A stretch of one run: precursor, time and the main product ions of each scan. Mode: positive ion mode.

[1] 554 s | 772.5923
184.0736; 74
193.1934; 5
219.2171; 5
231.2065; 8
245.2242; 9
247.2427; 9
257.2250; 24
263.2345; 5
274.2520; 58
275.2379; 55
276.2422; 7
280.2636; 12
282.2791; 15
292.2617; 60
293.2581; 11
294.2675; 4
300.2891; 100
301.2937; 18
310.2696; 9
311.2798; 10
342.3016; 6
362.3295; 4
364.3208; 16
376.3250; 6
380.3137; 9
392.3492; 6
393.3510; 4
556.5049; 11
557.5075; 9
562.5186; 5
574.5172; 46
575.5207; 22
576.5161; 6
592.5356; 20
593.5281; 15
769.5363; 4

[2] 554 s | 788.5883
184.0731; 100
185.0740; 20
221.1835; 13
229.1994; 9
230.2054; 9
246.2313; 9
247.1952; 11
257.2255; 30
261.2325; 17
273.2249; 31
274.2302; 11
274.2561; 12
275.2321; 37
278.2461; 18
282.2847; 17
290.2451; 31
292.2614; 24
293.2409; 11
300.2888; 61
309.2638; 11
321.0819; 11
365.1305; 9
372.1670; 10
378.3339; 16
420.3400; 20
438.3551; 15
478.3864; 10
496.4030; 10
556.5004; 13
573.5085; 12
574.5176; 16
591.5162; 12
625.4769; 9
785.5850; 14
786.5757; 20
788.5969; 11

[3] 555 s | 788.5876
184.0733; 100
187.0476; 23
205.1559; 23
223.0673; 22
226.1012; 21
227.2126; 20
228.1257; 47
233.2261; 24
241.1972; 20
255.2175; 28
257.2279; 55
262.2253; 19
273.2219; 52
274.2292; 30
274.2506; 55
275.2394; 19
282.2845; 23
291.2503; 40
292.2614; 23
300.2906; 67
308.2566; 31
339.3100; 18
414.3483; 20
447.3467; 30
448.4100; 19
486.1379; 24
509.4408; 21
537.5015; 20
556.4990; 18
573.5059; 20
574.5255; 19
591.5359; 31
594.4523; 23
607.5574; 25
609.5248; 21
614.4108; 19

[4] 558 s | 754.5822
184.0732; 39
193.1973; 12
219.2122; 8
245.2254; 44
257.2237; 61
259.2396; 10
262.2514; 7
274.2530; 100
275.2374; 58
276.2423; 14
282.2790; 6
290.2524; 18
292.2625; 29
300.2903; 19
301.2943; 6
308.2563; 10
340.2906; 8
343.3017; 9
350.3022; 15
364.3583; 19
365.1357; 7
365.3578; 23
376.3185; 8
380.3200; 7
382.3323; 12
397.3793; 7
413.2602; 8
544.5110; 8
556.5097; 36
557.5156; 8
558.4850; 6
558.5283; 16
563.5054; 10
574.5151; 25
575.5155; 9
711.9595; 14

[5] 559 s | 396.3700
173.1313; 17
177.1630; 18
183.1115; 18
185.1358; 37
187.1461; 24
189.1609; 41
190.1653; 20
197.1373; 19
198.1843; 17
199.1487; 100
199.1720; 39
201.1633; 58
206.1934; 18
211.1467; 17
213.1632; 95
214.1777; 25
215.1768; 35
220.2175; 22
226.1714; 21
227.1750; 90
241.1931; 74
242.1946; 18
244.9503; 20
254.2023; 17
255.2069; 24
256.2129; 33
275.2758; 33
277.2780; 18
283.2405; 34
301.3043; 24
315.2966; 17
325.3696; 26
330.3703; 22
340.3300; 27
341.3276; 31
353.3423; 20

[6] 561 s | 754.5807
175.9835; 12
184.0739; 100
187.0814; 10
191.1787; 14
193.1980; 17
243.1414; 10
245.2295; 12
257.2251; 22
274.2514; 67
275.2363; 38
276.2456; 21
283.1209; 10
294.0380; 10
300.2862; 17
334.1435; 11
365.1216; 10
368.1888; 14
383.3252; 11
397.3784; 14
413.2701; 23
445.1212; 13
556.5229; 31
557.5126; 12
570.5250; 10
574.5202; 12
610.5264; 11
614.5637; 11
615.5358; 13
711.9649; 18
713.0305; 12
716.4955; 14
737.6740; 15
738.7057; 11
750.6295; 11
752.4706; 20
752.5522; 14

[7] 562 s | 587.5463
177.0889; 5
184.0736; 3
188.1075; 2
191.1786; 2
197.0912; 3
216.9396; 3
228.1098; 2
240.1232; 2
243.9929; 2
247.2439; 2
256.1411; 3
258.1483; 3
262.1455; 3
275.1438; 2
298.2237; 2
302.2142; 2
313.1701; 3
315.1914; 3
327.1251; 2
331.1423; 2
337.2279; 3
399.4162; 2
413.2608; 3
417.3255; 2
418.2539; 3
431.1600; 2
453.3243; 3
460.1590; 2
479.3455; 2
520.4434; 2
538.4718; 3
540.4133; 2
550.3337; 3
569.4974; 4
571.5398; 2
587.5485; 100

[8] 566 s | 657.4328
173.0820; 4
191.1791; 5
201.1115; 4
239.0871; 7
241.2459; 3
261.2602; 4
266.1358; 4
277.2411; 5
283.2537; 4
285.0862; 14
291.2308; 4
293.1552; 7
298.2478; 4
312.1970; 4
313.0783; 9
314.2814; 4
321.2641; 5
326.0870; 4
331.0935; 8
340.2097; 4
356.1905; 3
358.2194; 4
363.1137; 6
391.2496; 4
476.3902; 4
542.4380; 4
563.5084; 5
575.1841; 4
576.3968; 4
603.3243; 3
654.4194; 5
654.4763; 4
654.5776; 5
654.6711; 6
655.4009; 4
657.4288; 100

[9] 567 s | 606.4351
189.1612; 8
190.1270; 9
191.1272; 7
207.1369; 18
216.1381; 13
217.1177; 35
230.9362; 7
231.1164; 8
235.1340; 43
236.1343; 9
236.2433; 7
246.1107; 7
258.1465; 100
259.1526; 28
261.8932; 8
276.1585; 81
277.1629; 35
295.1728; 7
295.2064; 8
304.1573; 15
322.1606; 82
323.1671; 11
336.1804; 100
349.2802; 9
364.1889; 26
365.1744; 8
430.5298; 7
434.2885; 84
435.2923; 16
448.3087; 16
449.3131; 10
478.3290; 7
505.3790; 7
573.3124; 7
604.4191; 14
606.4370; 32

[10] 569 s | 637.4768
177.0548; 100
206.1397; 16
217.1230; 11
223.1423; 41
224.1482; 37
234.1198; 12
251.1365; 21
265.1498; 12
267.2569; 10
269.1491; 83
270.1506; 17
307.2065; 20
311.1581; 20
329.1644; 20
335.2644; 13
353.1990; 18
354.2162; 13
363.2635; 25
381.2746; 81
382.2760; 35
395.2888; 26
423.2871; 71
424.2866; 20
429.3614; 11
441.2959; 56
465.3365; 34
466.3325; 20
479.3593; 12
525.3566; 19
526.3546; 18
553.4166; 65
554.4146; 17
577.4504; 33
578.4669; 11
595.4703; 16
637.4771; 34

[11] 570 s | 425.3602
169.0995; 2
173.1339; 2
175.1164; 5
175.1515; 2
183.0817; 2
188.1170; 2
189.0876; 2
190.1319; 2
192.0095; 2
197.1356; 2
203.1383; 2
211.1444; 4
213.1266; 3
215.0163; 2
215.1395; 2
225.1208; 2
225.1617; 2
239.1736; 2
243.1110; 2
243.1743; 2
253.1951; 3
269.1941; 4
297.2510; 2
301.0727; 2
304.2792; 2
313.2872; 2
326.3420; 2
340.1612; 2
380.3297; 2
381.3639; 2
385.3507; 2
409.3369; 2
410.3397; 2
411.3588; 6
415.0740; 2
425.3601; 100

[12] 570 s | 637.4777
169.0957; 9
177.0516; 33
188.1091; 9
205.1310; 9
223.1422; 34
251.1388; 22
269.1518; 18
279.1512; 11
308.2096; 14
311.0489; 8
311.1583; 26
312.1546; 10
313.1590; 9
330.1451; 8
335.2670; 20
336.1956; 12
353.2080; 46
363.2632; 31
364.2703; 14
378.2717; 8
381.2724; 100
382.2782; 13
423.2892; 61
424.2805; 14
441.3024; 25
465.3360; 54
493.3993; 13
526.3475; 8
535.3915; 12
553.4156; 61
554.4244; 20
577.4589; 35
595.4689; 10
635.4637; 30
635.5192; 8
637.4721; 20

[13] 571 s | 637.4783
187.2048; 13
205.1358; 15
217.0881; 12
218.1167; 15
223.1423; 73
241.0910; 11
241.1460; 12
245.1145; 12
252.1410; 12
269.1486; 48
270.1455; 20
297.1704; 11
311.1588; 20
312.1803; 18
320.2191; 12
334.1561; 15
335.1963; 37
335.2646; 17
353.2083; 60
363.2661; 13
378.1940; 12
381.2699; 100
395.2922; 12
423.2862; 21
424.2948; 15
441.2966; 26
461.3141; 13
465.3350; 77
466.3341; 31
493.3915; 37
553.4072; 15
577.4487; 35
634.4818; 20
634.5706; 13
634.6240; 14
635.4520; 26

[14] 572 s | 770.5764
184.0738; 58
217.1932; 6
245.2250; 5
246.0913; 6
261.2187; 7
262.2564; 7
273.2256; 8
278.2464; 27
279.2524; 10
280.2625; 5
282.2766; 6
290.2466; 100
291.2486; 27
292.2353; 10
292.2554; 7
300.2859; 15
308.2591; 25
309.2620; 8
332.1557; 4
339.1060; 4
365.3277; 9
376.3210; 30
377.3239; 6
388.2395; 5
392.3534; 11
393.3487; 7
554.4993; 7
572.5046; 29
573.5093; 13
574.5228; 13
575.5176; 4
590.5101; 31
591.5197; 17
597.4716; 4
665.4584; 4
766.4771; 5

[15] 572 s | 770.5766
184.0737; 48
195.0080; 3
217.1964; 3
243.2122; 8
244.2113; 3
260.2398; 6
261.2189; 3
262.2247; 4
272.2365; 3
273.2220; 6
274.2281; 4
278.2463; 44
279.2471; 8
282.2827; 4
290.2481; 100
291.2370; 22
292.2329; 6
300.2891; 14
301.2932; 5
308.2603; 28
309.2629; 13
342.3043; 3
364.3244; 3
376.3196; 18
377.3225; 7
392.3517; 15
393.3591; 7
554.4908; 5
560.5201; 4
572.5034; 33
573.5063; 17
574.5140; 6
575.5298; 5
590.5138; 39
591.5231; 12
592.5244; 3

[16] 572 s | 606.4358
189.1321; 2
216.1431; 3
217.1204; 5
217.1415; 3
223.0932; 2
235.1316; 5
252.1593; 3
258.1483; 3
260.1448; 2
262.1435; 4
263.2039; 2
276.1615; 34
277.1659; 9
278.1720; 4
280.1484; 4
281.1266; 2
283.2837; 2
296.1723; 3
301.2216; 5
304.1546; 25
305.1600; 3
322.1661; 100
323.1671; 18
388.2853; 8
389.2846; 4
390.2914; 2
416.2717; 3
434.2886; 29
435.2882; 8
436.2957; 6
494.3099; 6
495.3106; 3
546.4143; 12
604.5131; 2
604.5734; 3
606.4335; 29

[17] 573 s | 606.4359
173.1296; 3
176.1044; 2
192.0578; 2
207.0630; 3
217.1192; 7
218.1252; 4
232.1724; 2
235.1313; 5
251.2012; 2
252.0822; 2
258.1476; 4
261.1670; 2
262.1423; 2
276.1608; 21
277.1633; 5
278.1776; 2
280.1530; 4
283.1990; 3
304.1525; 22
305.1581; 4
322.1643; 100
323.1676; 14
325.2864; 2
388.2851; 15
389.2868; 3
416.2718; 3
434.2899; 19
435.2909; 5
436.3034; 4
451.3718; 2
494.3089; 3
544.4526; 2
546.4220; 2
547.4214; 4
604.5758; 2
606.4339; 14

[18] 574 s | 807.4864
184.0720; 7
449.3105; 1
450.3332; 1
451.3407; 1
745.4850; 100
746.4907; 38
747.4878; 8
748.5017; 2
763.4955; 17
764.4973; 10
765.5063; 2
803.5345; 2
805.4976; 2

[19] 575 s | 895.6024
166.0264; 15
168.0636; 29
173.0945; 11
184.0371; 43
185.0400; 20
189.1637; 12
191.9999; 14
193.0975; 31
194.0905; 16
206.0222; 23
217.1265; 13
231.0471; 14
232.0320; 17
248.0334; 47
249.0641; 60
250.0560; 15
266.0446; 55
273.0646; 14
284.0515; 96
291.0760; 100
292.0780; 33
300.0807; 14
309.0825; 67
327.0925; 38
328.0990; 12
432.2833; 11
459.6927; 11
552.5187; 11
580.3844; 12
597.4888; 22
602.4485; 12
666.4760; 12
781.5335; 18
892.5367; 17
892.7197; 11
893.7936; 14

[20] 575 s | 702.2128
195.0034; 7
223.0640; 22
224.0655; 5
225.0416; 18
227.0276; 6
239.0970; 7
239.2369; 4
266.9954; 9
268.9786; 5
281.0484; 12
285.0082; 25
286.0070; 5
297.0844; 7
299.0628; 46
300.0607; 7
301.0580; 5
303.0185; 6
341.0174; 17
342.0145; 7
355.0701; 100
356.0691; 27
357.0675; 23
359.0278; 31
360.0305; 18
361.0222; 9
371.1001; 14
373.0817; 8
417.2426; 4
429.0876; 20
430.0926; 7
431.0858; 5
509.4611; 5
563.5093; 11
564.4990; 6
699.4493; 16
700.4499; 5

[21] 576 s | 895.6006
166.0234; 11
169.0652; 9
184.0393; 10
193.0977; 43
198.1386; 9
206.0183; 19
216.1437; 8
248.0318; 31
249.0639; 30
250.0717; 8
266.0417; 32
273.0648; 28
274.0739; 15
279.2330; 8
284.0540; 45
291.0753; 100
305.9837; 9
309.0826; 35
310.0936; 8
327.1023; 30
369.3339; 9
383.2953; 8
395.3670; 11
405.2388; 8
411.2845; 9
459.3679; 9
523.4676; 11
543.3796; 10
556.3829; 8
562.3275; 11
595.4642; 15
679.4304; 9
861.5361; 8
876.6849; 8
892.6144; 22
893.5604; 12

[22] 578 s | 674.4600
239.2348; 26
250.1404; 30
256.2155; 17
263.2357; 17
270.2266; 18
294.1295; 37
295.2706; 17
308.2049; 16
313.0861; 17
313.2712; 28
326.1611; 26
327.0810; 21
335.2247; 41
336.2235; 19
340.2099; 16
341.2337; 22
357.2708; 28
371.2160; 19
391.2821; 40
401.0190; 20
421.2527; 38
439.2020; 22
477.3072; 22
502.3078; 22
523.4766; 48
533.3918; 20
537.4960; 58
551.3330; 18
563.3295; 17
575.4964; 100
576.5149; 26
577.5128; 29
589.5602; 17
671.4565; 36
672.4464; 18
674.4645; 83

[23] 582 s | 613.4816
177.0880; 16
217.1904; 10
229.1958; 12
237.1416; 10
241.1930; 14
255.2057; 11
259.1998; 16
261.2155; 18
266.2139; 10
279.1986; 17
282.2129; 11
292.2197; 9
301.2166; 11
333.2358; 11
337.2837; 11
341.3154; 10
345.3034; 10
368.2216; 13
371.2974; 10
377.2523; 10
419.3236; 11
423.3609; 43
424.3701; 24
433.3088; 10
445.3373; 10
453.3598; 13
487.3400; 12
503.3670; 12
517.3880; 10
521.4335; 15
557.4438; 10
580.4179; 12
595.4824; 24
596.4778; 24
611.6334; 10
613.4890; 100

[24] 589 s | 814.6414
175.1442; 7
184.0728; 45
197.0804; 9
215.0501; 9
255.1572; 7
259.9430; 7
260.2380; 11
261.2246; 14
278.1321; 9
278.2490; 43
297.2870; 9
306.1882; 7
311.2806; 9
327.1646; 9
331.2643; 8
344.1630; 7
351.2602; 7
351.3005; 7
353.2213; 8
356.3588; 15
362.1694; 12
461.1968; 8
485.3685; 10
498.1740; 10
524.4915; 10
536.3160; 8
634.5735; 100
635.5784; 27
652.5853; 7
697.4503; 9
753.3840; 8
754.5066; 9
778.5466; 7
811.5581; 15
811.6050; 7
812.6647; 9

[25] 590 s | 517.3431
221.1108; 3
231.0752; 2
234.2274; 2
249.0993; 5
250.7674; 3
251.0459; 53
252.0520; 10
267.1095; 2
267.2193; 3
272.2040; 2
277.2176; 3
307.1099; 94
308.1117; 15
317.0824; 3
321.9448; 4
325.1219; 3
326.1191; 3
363.1707; 100
364.1767; 22
365.1753; 9
406.0236; 2
407.2426; 5
416.2242; 4
419.2376; 7
420.2252; 2
425.3345; 4
453.9835; 3
456.4258; 3
469.3707; 4
475.2845; 2
499.3029; 2
499.4617; 3
503.3409; 2
514.4959; 3
515.3567; 8
517.3450; 2

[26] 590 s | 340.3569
172.1683; 11
215.2290; 9
256.2609; 33
257.2622; 14
266.1812; 11
268.0966; 4
272.0689; 8
272.1844; 11
305.3081; 11
338.3382; 25
340.3540; 100

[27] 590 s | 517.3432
189.1665; 10
199.1751; 4
205.1615; 4
243.1597; 3
251.0474; 32
251.1045; 2
251.1953; 3
252.0542; 9
260.1657; 5
293.0931; 2
307.1111; 100
308.1027; 4
309.1074; 5
320.2564; 6
342.2104; 3
355.1774; 4
363.1715; 99
363.2973; 3
364.1725; 4
364.2098; 4
364.9651; 2
365.1771; 5
371.8668; 2
381.1999; 6
386.3424; 4
407.2391; 11
408.2649; 4
419.2339; 13
456.4651; 4
467.3993; 4
472.4612; 2
479.0074; 3
484.4502; 3
499.4227; 4
515.3140; 4
515.3699; 4

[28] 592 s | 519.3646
187.1455; 15
193.0798; 15
202.1693; 11
205.1569; 10
215.0800; 13
229.1182; 13
237.1385; 17
252.2612; 10
298.2218; 11
300.2319; 14
307.1126; 11
317.1971; 11
337.3646; 19
359.2215; 15
365.1771; 12
373.2289; 14
377.2954; 18
385.2699; 11
390.3798; 10
401.3005; 18
407.2287; 25
411.1856; 10
431.2474; 11
446.3364; 10
471.4733; 14
475.3535; 20
476.3590; 12
476.5208; 14
480.4752; 14
498.4601; 12
499.3946; 14
499.4682; 11
516.3589; 11
517.4413; 11
517.5560; 16
519.3636; 100

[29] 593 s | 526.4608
172.0827; 61
177.1648; 60
185.0788; 54
187.1467; 86
215.0368; 82
215.1835; 98
229.1167; 67
231.1308; 67
245.2240; 61
268.1793; 61
279.2366; 42
281.2926; 47
339.2975; 61
372.8058; 54
385.3402; 48
404.3892; 71
465.3399; 59
482.3576; 100
485.3655; 53
506.3599; 38
507.3885; 43
508.4282; 59
511.3035; 89
520.1909; 56
523.2813; 44
523.4408; 65
524.4146; 49
524.4818; 94
524.5327; 75

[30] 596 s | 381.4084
183.1754; 9
199.9635; 58
242.2390; 18
298.3141; 100
299.3210; 13
324.1422; 14

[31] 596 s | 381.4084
195.0751; 5
197.1272; 6
201.1207; 2
210.2213; 4
212.2018; 4
214.2112; 3
215.0509; 4
227.1330; 10
229.0952; 5
232.9456; 6
289.1726; 2
298.3101; 100
299.3154; 20
300.3201; 5
340.3582; 4
355.1325; 3
379.1994; 3
379.2396; 6

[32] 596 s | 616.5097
172.0946; 24
186.1139; 28
193.0863; 42
207.1019; 21
211.1416; 25
213.1657; 26
221.0780; 68
239.0535; 19
241.1837; 32
247.2380; 25
250.0686; 16
267.0847; 34
269.2139; 21
276.2851; 18
285.2558; 22
317.2043; 16
319.2657; 16
363.2873; 18
407.3266; 16
412.4166; 24
413.3813; 38
448.3305; 16
507.2888; 17
523.4487; 27
524.4595; 28
541.4915; 16
566.4818; 53
567.4817; 29
568.4772; 23
581.5002; 21
584.4870; 21
585.5131; 18
597.4860; 26
598.5076; 28
599.4911; 24
616.5024; 100

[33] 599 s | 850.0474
176.1467; 2
223.1297; 1
271.0995; 2
283.2581; 6
303.1906; 2
309.2817; 3
310.2769; 2
327.2404; 2
374.2545; 2
379.2004; 2
411.0005; 2
446.2458; 1
505.3723; 1
506.1195; 2
529.4515; 2
541.0782; 2
552.5150; 2
575.5211; 2
589.5229; 1
639.5390; 2
680.5161; 1
684.5245; 1
702.5084; 2
706.4990; 2
707.5125; 1
799.5594; 2
808.0024; 100
809.0024; 15
810.0183; 4
811.0055; 1
816.6185; 2
831.6554; 1
832.6166; 1
846.6266; 2
847.5469; 4
847.7093; 2

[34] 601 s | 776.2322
184.0735; 21
223.0646; 16
225.0405; 10
226.0428; 3
266.9982; 5
281.0537; 11
285.0104; 26
297.0824; 4
299.0611; 36
300.0625; 16
301.0586; 5
303.0238; 4
305.1464; 4
341.0187; 13
342.0197; 3
343.0115; 7
355.0689; 100
356.0700; 32
357.0710; 14
359.0282; 36
360.0257; 11
361.0264; 11
371.0972; 14
372.1017; 4
373.0809; 9
375.0857; 4
415.0362; 11
429.0861; 17
430.0907; 6
431.0833; 6
440.2147; 3
445.1182; 4
693.9916; 23
694.0546; 4
772.5917; 3
774.5806; 3

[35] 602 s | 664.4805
169.1051; 10
177.1258; 14
178.1255; 9
205.1606; 11
219.1741; 58
233.1909; 11
239.2386; 23
242.1207; 9
253.2075; 9
255.2179; 13
268.2767; 12
269.2250; 11
283.2469; 11
320.1465; 12
388.2124; 10
396.2365; 13
400.2515; 9
457.3380; 9
478.2818; 9
492.3303; 11
495.2586; 9
508.3759; 11
509.4596; 9
523.4919; 17
529.3495; 11
551.3206; 10
552.3540; 51
552.4284; 9
553.3610; 24
558.2258; 10
563.5040; 19
564.5065; 14
599.4482; 10
661.4847; 11
662.5389; 11
664.4796; 100

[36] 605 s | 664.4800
177.1288; 8
219.1798; 19
225.1049; 8
245.0938; 8
260.1318; 16
262.1399; 7
271.1470; 9
275.1573; 8
278.1377; 7
319.2091; 9
324.1463; 7
328.0929; 7
372.2645; 10
380.2024; 18
383.2562; 8
384.1600; 10
440.2245; 25
492.3396; 22
495.2655; 30
496.2737; 9
509.4548; 9
510.3297; 8
523.4756; 25
551.3258; 12
551.3652; 8
552.3522; 54
553.3588; 8
563.4990; 10
564.5123; 9
605.4739; 8
607.3969; 10
644.3025; 8
647.4852; 9
662.4957; 59
662.6631; 10
664.4740; 100

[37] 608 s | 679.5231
191.1743; 10
193.1664; 9
203.1980; 9
233.1293; 12
239.2383; 13
251.1431; 14
252.2119; 8
280.2569; 13
293.1948; 8
299.2586; 19
335.1953; 39
336.1974; 8
353.2116; 15
391.2570; 100
392.2646; 13
409.2723; 21
411.2873; 8
437.3298; 13
465.3374; 37
466.3428; 17
483.3650; 10
509.4732; 9
521.3836; 10
523.4698; 20
537.4890; 9
551.3205; 23
552.3295; 15
563.4940; 24
564.4982; 18
567.3933; 13
595.4748; 19
597.4668; 14
607.3925; 20
608.3855; 12
662.6419; 12
677.4814; 12

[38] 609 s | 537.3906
217.0891; 2
223.0986; 1
224.1595; 2
226.0461; 2
244.0792; 3
252.2737; 1
267.0014; 1
272.2668; 1
281.2912; 1
282.2798; 12
301.2970; 1
310.3040; 2
312.3247; 2
331.1303; 2
351.2212; 2
351.3564; 2
353.2612; 1
363.1695; 1
391.7389; 1
418.3001; 3
445.3910; 1
474.4230; 1
505.3664; 100
506.3781; 21
507.3688; 5
508.3809; 2
508.6755; 1
522.4383; 2
523.3701; 2
534.4462; 1
534.5161; 2
535.4516; 3
535.5273; 1
535.5715; 2
537.3926; 10

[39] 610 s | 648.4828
177.0871; 17
190.1191; 23
190.1793; 8
226.1229; 9
227.1311; 7
240.1385; 18
245.1162; 13
250.1224; 7
265.1337; 7
277.1658; 9
285.0589; 7
286.1427; 100
297.1529; 9
304.1562; 36
305.1576; 7
322.1666; 16
332.2261; 9
335.1755; 10
337.2298; 10
338.2433; 7
350.1570; 15
360.2130; 22
378.2267; 66
379.2283; 20
388.2848; 8
406.2232; 50
407.2297; 11
424.2274; 15
434.2926; 9
470.3603; 7
490.3545; 8
519.3591; 7
573.4661; 7
645.4411; 16
645.5005; 13
648.4880; 11

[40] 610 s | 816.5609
184.0720; 3
197.0906; 3
243.0964; 3
265.1023; 7
281.1018; 7
283.1223; 12
288.1588; 5
289.1371; 3
290.1777; 3
295.2108; 3
320.2606; 3
325.1250; 8
341.1183; 3
362.1576; 3
363.1672; 4
387.2496; 3
398.2478; 3
469.4055; 3
499.1769; 3
538.3109; 3
552.5031; 3
598.5588; 5
640.4304; 3
648.4675; 3
717.4811; 3
725.3882; 3
738.5503; 3
753.6445; 4
754.5096; 3
756.5385; 9
757.5358; 4
759.4963; 3
781.6665; 3
814.5408; 19
815.0249; 9
816.5581; 100

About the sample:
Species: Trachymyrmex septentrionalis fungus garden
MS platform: maXis
Extract: dichloromethane/methanol
Method: C18 reversed phase, ESI, maXis Q-TOF
Material: fungus garden
Title: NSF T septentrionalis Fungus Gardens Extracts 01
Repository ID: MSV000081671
